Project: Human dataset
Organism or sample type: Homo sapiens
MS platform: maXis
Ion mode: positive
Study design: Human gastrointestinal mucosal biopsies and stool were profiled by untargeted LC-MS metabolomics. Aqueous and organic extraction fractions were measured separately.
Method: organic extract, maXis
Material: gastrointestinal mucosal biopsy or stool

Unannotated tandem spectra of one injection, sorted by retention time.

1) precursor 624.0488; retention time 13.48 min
331.9670 : 3
351.9680 : 3
393.9800 : 5
413.9869 : 4
415.9842 : 3
455.9995 : 5
457.9984 : 2
476.0082 : 5
478.0011 : 3
540.0203 : 14
541.0220 : 3
558.0299 : 5
559.0376 : 2
622.0463 : 100
624.0510 : 4

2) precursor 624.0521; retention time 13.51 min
331.9608 : 3
349.9725 : 2
373.9738 : 3
393.9812 : 2
413.9876 : 4
415.9827 : 5
456.0038 : 3
476.0056 : 5
478.0016 : 8
540.0215 : 15
541.0294 : 3
558.0317 : 4
622.0468 : 100
624.0502 : 3

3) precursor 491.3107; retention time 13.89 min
113.1107 : 14
125.1303 : 12
135.1191 : 12
137.1415 : 17
158.9716 : 20
164.1595 : 20
173.0794 : 13
178.1262 : 19
210.2041 : 14
255.0724 : 13
318.7975 : 12
357.2168 : 18
360.3344 : 12
420.1015 : 13
434.2587 : 15
482.2281 : 12
488.3498 : 20
488.4005 : 15
488.5211 : 15
489.3808 : 18
489.4330 : 12
491.3169 : 100

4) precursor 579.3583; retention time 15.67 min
111.0416 : 14
123.0395 : 7
140.0377 : 10
153.0895 : 10
158.9663 : 10
258.1101 : 8
260.8157 : 9
302.1100 : 8
309.1783 : 8
326.2223 : 14
327.2296 : 11
340.9615 : 11
373.2303 : 8
374.2532 : 8
377.1003 : 8
493.2312 : 11
509.2742 : 9
533.2440 : 10
539.4864 : 8
576.8777 : 7
577.3504 : 12
579.3558 : 100

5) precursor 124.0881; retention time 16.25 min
52.0411 : 5
96.0676 : 8
97.8743 : 6
101.8629 : 9
106.0671 : 10
107.0591 : 28
108.0589 : 10
109.0782 : 11
124.0863 : 100

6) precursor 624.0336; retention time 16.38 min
393.9706 : 3
455.9873 : 3
475.9907 : 3
477.9885 : 5
540.0051 : 15
558.0173 : 5
622.0286 : 100
624.0349 : 3

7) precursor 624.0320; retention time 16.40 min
351.9564 : 2
393.9705 : 3
415.9710 : 2
455.9885 : 3
477.9891 : 5
540.0055 : 16
541.0100 : 2
558.0158 : 5
622.0287 : 100
624.0306 : 4

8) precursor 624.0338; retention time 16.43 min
393.9689 : 4
413.9766 : 3
415.9716 : 2
455.9850 : 3
475.9920 : 3
477.9869 : 5
540.0048 : 13
558.0158 : 4
622.0281 : 100
624.0330 : 3

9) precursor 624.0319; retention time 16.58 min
393.9688 : 3
455.9848 : 2
475.9922 : 3
477.9867 : 5
540.0042 : 12
558.0136 : 3
622.0283 : 100
624.0303 : 2

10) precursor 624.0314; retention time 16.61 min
393.9687 : 3
475.9913 : 3
477.9872 : 4
540.0044 : 11
558.0137 : 4
622.0283 : 100
